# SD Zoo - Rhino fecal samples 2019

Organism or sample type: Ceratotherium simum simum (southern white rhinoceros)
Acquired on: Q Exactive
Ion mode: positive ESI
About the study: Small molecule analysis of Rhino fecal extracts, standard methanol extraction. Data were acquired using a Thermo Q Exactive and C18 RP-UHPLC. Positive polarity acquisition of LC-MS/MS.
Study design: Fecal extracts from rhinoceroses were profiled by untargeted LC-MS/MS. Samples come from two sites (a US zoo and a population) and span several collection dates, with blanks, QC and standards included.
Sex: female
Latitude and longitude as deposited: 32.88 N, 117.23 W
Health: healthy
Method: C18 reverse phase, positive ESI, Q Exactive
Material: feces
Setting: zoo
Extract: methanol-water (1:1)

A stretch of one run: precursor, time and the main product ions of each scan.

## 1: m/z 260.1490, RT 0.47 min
84.0809 74
86.0965 62
100.0757 39
101.0597 28
112.0756 14
114.0913 14
125.0597 45
128.0704 21
129.1023 13
130.0865 27
142.0863 17
144.1015 20
178.1227 12
224.1283 13
242.1487 12
242.1720 21
243.0794 14
260.1515 100

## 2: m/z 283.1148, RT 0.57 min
55.0547 7
72.0810 7
82.0540 5
84.0809 8
98.0592 5
101.0600 14
138.0916 7
152.0698 11
165.1013 8
170.1546 6
183.1131 12
223.1083 10
237.1231 8
265.1028 12
266.1033 9
266.1390 8
272.9097 6
283.1145 100

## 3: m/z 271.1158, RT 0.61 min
58.9983 6
70.0655 9
84.0809 11
86.0406 6
101.0597 14
150.1329 7
171.0763 8
209.1304 7
226.1444 13
236.0927 9
271.1155 100

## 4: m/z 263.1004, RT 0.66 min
70.0656 10
84.0809 18
84.9019 6
95.0606 11
96.9008 6
101.0595 13
112.0753 16
130.0863 22
190.1345 10
197.0378 8
244.1918 17
245.0917 13
263.1013 100

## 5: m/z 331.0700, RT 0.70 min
86.0965 2
141.0221 5
159.0331 5
185.0121 30
203.0226 100
204.0257 5
221.0334 44
222.0361 2
313.0603 2
331.0699 19

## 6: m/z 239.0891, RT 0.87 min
62.9271 5
115.0726 5
121.0650 10
131.8835 6
173.0489 7
212.0686 6
239.0888 100

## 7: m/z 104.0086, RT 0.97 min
58.0656 4
60.9869 8
78.9973 17
84.9598 3
97.0076 100
99.0033 8

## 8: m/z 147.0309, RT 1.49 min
97.0078 5
122.0194 7
124.0149 100
142.0255 13
147.0307 3

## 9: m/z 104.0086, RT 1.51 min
58.0656 3
60.9869 8
78.9973 20
84.9598 4
97.0076 100
99.0034 7

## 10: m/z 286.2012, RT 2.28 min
83.0490 5
84.0809 15
91.9492 5
95.0488 5
100.0758 10
101.0598 18
109.1012 35
112.0758 41
130.0860 12
142.0857 9
144.0807 5
146.0607 7
151.1119 8
160.0972 12
168.1032 7
250.1797 6
268.1910 11
286.2032 100

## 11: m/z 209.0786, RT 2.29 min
54.9643 5
57.9190 5
84.0804 8
107.0848 8
145.1007 9
149.0602 14
149.0966 9
191.1062 7
193.0370 6
203.9382 9
209.0783 100

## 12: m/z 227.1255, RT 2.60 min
59.0391 4
86.0967 6
86.9540 4
181.0765 6
199.0865 61
227.1258 100

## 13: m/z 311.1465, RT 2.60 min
82.0657 3
84.0808 8
89.1057 3
110.0712 4
265.1788 6
293.1352 11
311.1461 100

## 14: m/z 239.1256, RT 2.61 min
56.9767 4
65.9708 4
81.0336 5
84.0807 5
112.0506 12
126.0550 6
202.0505 7
203.0541 5
221.1162 5
239.1254 100

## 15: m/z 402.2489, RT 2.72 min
83.0011 6
84.0810 18
100.0757 8
101.0598 10
103.0201 7
112.0756 16
118.0861 12
130.0867 7
136.0618 9
140.0707 8
163.9488 7
171.2091 6
179.9857 6
358.2231 12
366.2267 16
371.1229 7
384.2385 45
402.2513 100

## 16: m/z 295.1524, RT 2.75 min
83.0854 7
84.0811 8
176.0372 12
276.1591 27
277.1403 10
295.1518 100

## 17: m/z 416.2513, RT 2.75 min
92.8575 1
179.0488 1
222.1514 1
297.2917 1
398.2429 2
416.2523 100

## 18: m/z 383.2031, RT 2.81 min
51.9981 3
84.0810 5
126.0907 5
127.0504 5
222.8189 4
250.1731 5
365.1949 6
383.2034 100

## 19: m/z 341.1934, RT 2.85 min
68.0886 3
84.0808 8
215.9962 4
216.9754 4
243.1379 3
258.7773 4
322.2029 5
323.1989 5
324.2172 5
341.1939 100

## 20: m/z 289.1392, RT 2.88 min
62.9822 6
81.0698 4
84.0809 4
95.0855 5
130.0650 7
159.0804 4
176.0695 4
186.0549 17
187.0599 5
196.1116 9
197.1161 4
202.0860 4
232.0606 100
233.0639 27
242.1177 82
243.1208 32
271.1275 5
289.1393 73

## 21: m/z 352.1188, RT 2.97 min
53.0409 2
61.8971 3
89.0593 2
128.0529 5
136.0747 3
142.0871 3
160.0424 9
174.0585 10
252.7791 3
266.9387 3
309.1264 7
352.1193 100

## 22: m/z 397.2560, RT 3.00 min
70.0653 3
81.0701 4
84.0807 8
86.9948 3
189.0903 3
202.7812 3
379.9008 3
380.2011 4
397.2576 100

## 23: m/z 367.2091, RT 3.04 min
84.0808 4
134.8821 2
349.1977 6
349.9328 2
350.1960 3
367.2084 100

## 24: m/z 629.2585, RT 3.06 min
163.0602 20
206.0183 5
285.8833 6
301.2449 5
306.1098 5
342.1174 29
343.1269 100
344.1295 9
583.8248 6

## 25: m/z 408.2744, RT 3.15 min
84.0808 8
136.0612 7
164.9181 7
220.1330 8
238.1440 16
261.1546 7
367.0509 10
385.0588 26
391.2122 12
408.2801 100

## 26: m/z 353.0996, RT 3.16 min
84.0808 7
87.0680 4
91.0540 5
121.1014 4
130.0867 6
153.9471 4
159.0907 4
163.0862 4
195.1131 10
353.0996 100

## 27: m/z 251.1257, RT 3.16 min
71.0496 8
81.0702 10
91.0543 10
95.0490 11
95.0854 7
107.0860 6
109.0650 14
119.0855 5
131.0852 12
133.1007 7
135.0799 7
186.8896 5
193.0849 6
205.1225 6
215.1428 6
233.1548 11
234.1473 5
251.1257 100

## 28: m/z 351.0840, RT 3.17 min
78.9764 25
83.0854 27
84.0808 41
146.0592 28
195.1128 45
288.1962 32
351.0847 100

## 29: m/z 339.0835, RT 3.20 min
55.0549 5
70.0655 5
81.0699 5
84.0807 9
93.0696 6
95.0851 8
107.0851 5
139.9839 5
176.0468 5
185.2068 4
209.0788 10
220.1323 9
287.8067 5
320.1846 7
321.1651 8
339.0854 100

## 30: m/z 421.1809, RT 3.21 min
97.1011 4
125.0960 4
189.1121 5
233.0762 100
234.0798 6
249.0919 3
251.0870 9
337.1602 4
339.1749 3
355.1692 4
357.1825 2
377.1448 2
383.1646 36
384.1673 4
401.1753 20

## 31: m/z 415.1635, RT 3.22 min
209.0479 2
227.0590 30
245.0698 100
246.0733 6
263.0803 51
264.0840 3
415.1639 32

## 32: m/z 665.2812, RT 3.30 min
75.8829 2
140.0705 4
148.0744 3
259.1440 4
261.1226 5
302.1255 3
303.1335 24
317.1490 4
320.1378 3
335.1600 100
336.1634 10
520.9639 3
648.7339 3

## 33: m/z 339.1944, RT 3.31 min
55.0547 3
67.0548 3
83.0856 3
84.0807 4
91.0548 2
109.0646 3
136.0755 12
152.0713 3
164.0706 100
165.0739 9
165.0876 3
180.0084 2
182.0811 66
183.0842 5
289.1576 2
293.1850 6
321.1742 6

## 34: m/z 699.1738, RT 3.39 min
204.0633 20
249.0433 7
317.1062 4
325.0749 38
326.0771 4
343.0855 41
344.0888 4
361.1012 3
361.1734 100
362.1773 5
369.0178 3
369.0645 69
370.0680 9
387.0753 75
388.0785 7
410.0956 3
517.9281 2
552.6275 2

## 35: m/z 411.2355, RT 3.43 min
55.0128 6
81.0446 12
84.0808 11
100.0756 7
116.1325 6
126.0925 8
127.0500 17
226.7369 8
365.2066 19
393.2245 19
411.2319 100

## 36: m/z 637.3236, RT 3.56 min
271.1436 6
285.1600 2
287.1390 5
303.1339 3
304.1380 3
305.1500 4
321.1449 3
322.1480 4
323.1507 2
329.1503 2
343.1654 33
344.1731 100
345.1771 13
469.2569 8
512.2363 4
637.3231 11

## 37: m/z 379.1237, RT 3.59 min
72.9284 14
192.0633 22
197.1225 13
211.0939 28
230.2605 12
278.2128 15
303.1083 43
347.0991 100
361.2364 27
379.1231 90

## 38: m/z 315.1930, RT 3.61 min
66.0225 6
69.0704 7
81.0704 11
84.0809 9
95.0856 11
101.0599 7
107.0492 12
123.0439 11
149.0597 13
271.0645 23
289.0734 19
315.1933 100

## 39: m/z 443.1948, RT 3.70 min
101.0596 2
142.0865 4
160.0969 14
218.1388 3
223.0636 3
241.0745 26
259.0853 100
260.0886 6
277.0959 65
278.0993 4
372.2383 3
443.1955 34

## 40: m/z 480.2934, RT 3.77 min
83.9610 3
152.0563 4
194.1841 3
201.1933 3
202.0581 4
252.1572 26
281.1723 6
358.0572 4
366.2241 15
480.2941 100

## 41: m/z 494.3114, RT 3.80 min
53.9746 2
178.0863 6
322.2011 59
323.2030 4
494.3118 100

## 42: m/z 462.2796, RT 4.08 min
111.9938 5
116.9656 5
130.8929 5
136.0620 42
152.0565 54
175.1483 5
252.1565 22
348.2149 21
444.2328 9
444.2878 11
462.2850 100

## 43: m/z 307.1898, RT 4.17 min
69.0700 8
81.0701 17
83.0494 5
93.0698 11
95.0856 17
107.0857 7
109.1011 15
119.0854 6
121.1010 9
133.1011 8
135.0806 25
145.1009 6
147.1180 6
151.0745 5
193.1223 6
261.1854 9
289.1794 16
307.1881 100

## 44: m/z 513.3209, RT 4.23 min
64.9297 7
98.0600 11
178.1943 8
273.6974 8
513.3154 100

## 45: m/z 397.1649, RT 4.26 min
69.0703 3
84.0811 4
123.0415 3
130.9585 3
131.0496 3
145.1022 4
151.0730 6
209.0786 6
248.1630 4
271.9445 3
315.1931 100
316.1958 10
329.8132 3
333.2036 19
334.2090 5
353.2661 4
378.2070 5
379.2461 8

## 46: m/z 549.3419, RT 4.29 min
81.0699 2
84.0810 2
126.0912 3
136.1123 3
207.1329 2
227.1549 4
257.1640 3
299.1755 43
300.1831 100
301.1893 27
387.7072 3
400.3699 2
424.2588 18
425.2669 15
426.2739 9
549.3416 37

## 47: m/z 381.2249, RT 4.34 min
51.9211 4
57.0535 5
81.0700 6
84.0809 5
95.0854 6
123.8756 4
381.2242 100

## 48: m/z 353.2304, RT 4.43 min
54.0299 6
93.0700 7
121.1023 7
206.7633 7
209.0795 8
353.2289 100

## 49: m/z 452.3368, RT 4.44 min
75.0216 6
75.9628 5
91.0543 6
91.9138 6
95.0857 7
212.9148 7
247.8405 6
452.3393 100

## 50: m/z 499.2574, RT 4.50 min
213.0799 4
239.0959 4
251.0947 5
257.1057 2
269.1057 34
270.1091 2
287.1166 100
288.1196 7
305.1272 96
306.1312 7
499.2565 29

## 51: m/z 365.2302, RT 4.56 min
81.0703 6
84.0815 4
104.0700 5
133.1008 4
181.9020 5
258.3008 4
303.1923 11
310.1793 8
310.2469 7
365.2300 100

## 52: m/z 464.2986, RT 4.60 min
55.0252 4
236.1612 10
252.1563 24
331.3781 6
350.2269 13
464.2943 100

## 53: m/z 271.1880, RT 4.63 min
51.9823 3
97.9838 4
230.9621 5
271.1885 100

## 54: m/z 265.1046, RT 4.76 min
81.0700 5
82.0733 5
95.0855 11
96.0514 5
148.8142 6
149.9358 6
247.1704 8
265.1048 100

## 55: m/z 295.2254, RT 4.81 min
52.0663 3
69.0703 5
81.0699 6
93.0703 4
95.0855 7
97.1014 5
107.0860 4
109.1014 8
123.0417 6
167.9348 5
195.0982 4
237.1082 6
295.2240 100

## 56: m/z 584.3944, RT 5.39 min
55.0549 2
172.1132 3
218.1177 3
230.1177 7
258.1482 4
272.1653 12
286.1794 3
372.2183 3
448.3210 4
466.3326 5
484.3412 3
584.3945 100

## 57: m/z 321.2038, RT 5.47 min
81.0701 6
220.9595 6
312.9005 6
321.2053 100

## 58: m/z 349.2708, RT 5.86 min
75.0884 6
112.9810 6
349.2713 100

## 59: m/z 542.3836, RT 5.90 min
61.9619 5
72.0991 5
88.9170 5
101.8736 5
169.0317 5
174.0904 6
216.1387 12
224.2824 7
497.8959 6
516.4457 5
542.3841 100

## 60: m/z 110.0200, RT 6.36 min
67.0546 8
72.9374 4
77.9990 9
79.0544 2
81.0701 4
87.0041 100
88.0043 4
90.9478 2
96.0093 11
97.0097 3

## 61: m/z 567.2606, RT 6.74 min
101.1056 5
423.2568 8
467.2480 7
499.2844 26
500.2834 5
523.2650 8
538.2217 7
567.2598 100

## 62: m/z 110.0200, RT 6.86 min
67.0546 4
72.9373 3
77.9990 10
81.0702 3
86.0065 2
87.0042 100
88.0042 6
90.9477 2
96.0093 12
97.0095 4

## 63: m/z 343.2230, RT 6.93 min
56.9899 5
78.8891 5
95.0855 6
99.9382 5
109.1011 16
121.1008 8
161.1322 14
183.0875 6
252.1291 6
343.2231 100

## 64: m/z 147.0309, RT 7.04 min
56.9653 3
64.9277 5
91.0540 3
97.0078 4
105.0699 4
105.9538 2
119.0857 5
122.0192 5
123.9645 33
124.0151 100
142.0257 11
147.0309 4

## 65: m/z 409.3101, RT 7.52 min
83.0855 11
95.0858 12
107.0859 7
109.1015 12
119.0855 8
133.1019 9
149.1312 7
161.1320 6
163.1489 10
175.1486 9
177.1628 7
181.0811 6
203.1422 6
203.1792 7
217.1589 9
255.8518 6
398.2661 7
409.3076 100

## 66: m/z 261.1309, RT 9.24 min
104.9678 5
110.9506 5
117.9082 5
185.1134 5
235.8010 7
261.1318 100

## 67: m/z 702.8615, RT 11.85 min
62.0053 4
90.9768 41
114.0077 3
125.9055 3
147.8929 4
158.9641 52
226.9516 100
269.3227 4
348.2964 4
362.9266 19
406.4985 4
459.9537 4
